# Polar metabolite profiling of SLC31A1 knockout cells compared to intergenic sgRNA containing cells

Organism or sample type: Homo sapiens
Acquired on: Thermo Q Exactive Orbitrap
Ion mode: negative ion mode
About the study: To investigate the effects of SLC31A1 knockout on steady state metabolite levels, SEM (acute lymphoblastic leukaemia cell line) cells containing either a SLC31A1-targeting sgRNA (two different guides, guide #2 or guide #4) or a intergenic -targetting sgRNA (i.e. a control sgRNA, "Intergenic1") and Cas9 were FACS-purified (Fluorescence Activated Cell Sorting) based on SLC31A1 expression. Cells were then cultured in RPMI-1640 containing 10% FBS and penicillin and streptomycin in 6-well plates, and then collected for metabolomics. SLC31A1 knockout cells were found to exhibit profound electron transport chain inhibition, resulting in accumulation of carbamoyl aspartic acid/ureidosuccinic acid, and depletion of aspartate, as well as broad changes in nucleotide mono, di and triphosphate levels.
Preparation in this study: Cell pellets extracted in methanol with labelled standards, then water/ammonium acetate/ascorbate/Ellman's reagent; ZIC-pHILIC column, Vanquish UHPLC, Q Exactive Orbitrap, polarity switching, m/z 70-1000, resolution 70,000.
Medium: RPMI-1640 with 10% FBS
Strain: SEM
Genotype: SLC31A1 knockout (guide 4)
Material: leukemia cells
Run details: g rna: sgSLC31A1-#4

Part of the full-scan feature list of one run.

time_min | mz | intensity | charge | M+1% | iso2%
8.47 | 136.035 | 4.8e6 | - | - | -
8.47 | 135.021 | 3.9e6 | - | - | -
8.47 | 391.000 | 3.5e6 | - | - | -
8.47 | 135.018 | 2.7e6 | - | - | -
8.48 | 279.053 | 4.2e8 | 1 | 9 | 2
8.48 | 278.056 | 1.1e8 | - | - | -
8.48 | 135.024 | 1.9e7 | - | - | -
8.48 | 134.988 | 1.2e7 | - | - | -
8.48 | 134.989 | 7.7e6 | - | - | -
8.48 | 135.023 | 7.2e6 | - | - | -
8.48 | 291.083 | 3.6e6 | - | - | -
8.48 | 135.040 | 2.7e6 | - | - | -
8.60 | 249.042 | 6.8e6 | 1 | 8 | -
8.62 | 321.083 | 5.9e6 | 1 | 14 | -
8.64 | 197.808 | 9.3e6 | - | - | -
8.64 | 195.811 | 7.8e6 | - | - | -
8.64 | 199.805 | 4.8e6 | - | - | -
8.64 | 160.842 | 4.6e6 | - | - | -
8.64 | 162.839 | 4.2e6 | - | - | -
8.66 | 335.043 | 8.2e7 | 1 | 12 | 3
8.66 | 85.029 | 8.4e6 | 1 | 5 | -
8.68 | 129.019 | 1.0e8 | 1 | 6 | 1
8.68 | 191.020 | 8.9e7 | 1 | 7 | 1
8.68 | 383.047 | 4.2e7 | 1 | 14 | 3
8.68 | 334.046 | 2.1e7 | - | - | -
8.68 | 363.038 | 1.6e7 | 1 | 13 | 3
8.68 | 365.053 | 8.9e6 | 1 | 13 | -
8.68 | 193.035 | 8.0e6 | 1 | 7 | -
8.68 | 355.052 | 4.4e6 | 1 | 11 | 5
8.68 | 362.041 | 4.1e6 | - | - | -
8.68 | 99.009 | 2.8e6 | - | - | -
8.68 | 364.057 | 2.5e6 | - | - | -
8.70 | 391.032 | 2.9e7 | 1 | 13 | 3
8.70 | 390.036 | 7.0e6 | - | - | -
8.70 | 235.046 | 6.6e6 | 1 | 8 | -
8.70 | 96.970 | 6.1e6 | - | - | -
8.73 | 319.067 | 3.6e6 | 1 | 17 | -
8.75 | 134.895 | 3.0e6 | - | - | -
8.77 | 168.030 | 4.3e6 | 1 | 9 | -
8.77 | 201.040 | 2.7e6 | 1 | 12 | -
8.77 | 138.020 | 2.6e6 | 1 | 8 | -
8.81 | 231.051 | 1.5e7 | 1 | 10 | 2
8.85 | 419.064 | 2.6e6 | 1 | 11 | -
8.87 | 305.051 | 9.3e6 | - | - | -
8.89 | 105.019 | 6.8e6 | - | - | -
8.91 | 136.033 | 7.6e6 | - | - | -
8.92 | 309.063 | 5.0e7 | 1 | 10 | 2
8.92 | 308.067 | 1.3e7 | - | - | -
8.92 | 337.058 | 1.1e7 | 1 | 10 | -
8.92 | 94.980 | 8.7e6 | - | - | -
8.92 | 237.062 | 4.1e6 | 1 | 9 | -
8.92 | 336.062 | 2.9e6 | - | - | -
8.94 | 196.025 | 1.7e7 | 1 | 8 | -
8.96 | 371.019 | 2.0e7 | 1 | 14 | 5
8.96 | 331.072 | 9.3e6 | - | - | -
8.96 | 123.999 | 2.9e6 | - | - | -
8.98 | 195.051 | 3.0e6 | - | - | -
9.02 | 165.040 | 8.5e8 | 1 | 6 | 1
9.02 | 373.045 | 7.9e6 | 1 | 12 | -
9.02 | 355.034 | 6.5e6 | 1 | 15 | -
9.02 | 331.088 | 6.2e6 | 1 | 13 | 4
9.04 | 339.074 | 2.7e8 | 1 | 11 | 3
9.04 | 338.078 | 6.8e7 | - | - | -
9.04 | 147.030 | 6.1e6 | - | - | -
9.04 | 451.022 | 2.7e6 | 1 | 22 | -
9.08 | 193.035 | 3.8e6 | 1 | 9 | -
9.12 | 166.999 | 3.1e6 | - | - | -
9.15 | 136.033 | 5.0e6 | - | - | -
9.19 | 163.025 | 1.1e7 | - | - | -
9.19 | 321.083 | 2.6e6 | 1 | 13 | -
9.21 | 279.053 | 6.5e6 | - | - | -
9.25 | 115.004 | 2.4e6 | - | - | -
9.27 | 307.048 | 3.6e6 | - | - | -
9.33 | 293.051 | 2.9e7 | 1 | 11 | -
9.33 | 145.062 | 1.1e7 | 1 | 5 | -
9.33 | 467.085 | 3.4e6 | - | - | -
9.35 | 217.047 | 1.2e7 | 1 | 8 | -
9.37 | 419.064 | 3.0e6 | 1 | 15 | -
9.38 | 349.078 | 3.1e7 | 1 | 15 | 3
9.38 | 217.035 | 1.4e7 | 1 | 10 | 1
9.40 | 94.981 | 1.5e7 | - | - | -
9.42 | 124.007 | 1.5e7 | 1 | 3 | 4
9.44 | 207.051 | 4.5e6 | 1 | 7 | -
9.44 | 235.046 | 3.6e6 | 1 | 10 | -
9.48 | 409.099 | 1.9e7 | 1 | 17 | 4
9.54 | 323.062 | 7.1e6 | 1 | 12 | 3
9.54 | 200.056 | 3.5e6 | 1 | 8 | -
9.56 | 245.030 | 5.6e6 | 1 | 12 | -
9.56 | 169.014 | 4.3e6 | 1 | 9 | -
9.56 | 188.056 | 2.7e6 | 1 | 8 | -
9.58 | 226.036 | 5.6e6 | 1 | 10 | -
9.67 | 198.041 | 5.3e6 | 1 | 10 | -
9.67 | 185.009 | 4.1e6 | 1 | 7 | -
9.69 | 379.088 | 3.8e7 | 1 | 16 | 3
9.69 | 177.041 | 4.3e6 | 1 | 7 | -
9.69 | 244.046 | 2.4e6 | 1 | 11 | -
9.75 | 255.015 | 6.6e6 | 1 | 12 | -
9.77 | 74.025 | 2.6e6 | - | - | -
9.79 | 277.056 | 4.9e6 | - | - | -
9.79 | 104.035 | 2.5e6 | - | - | -
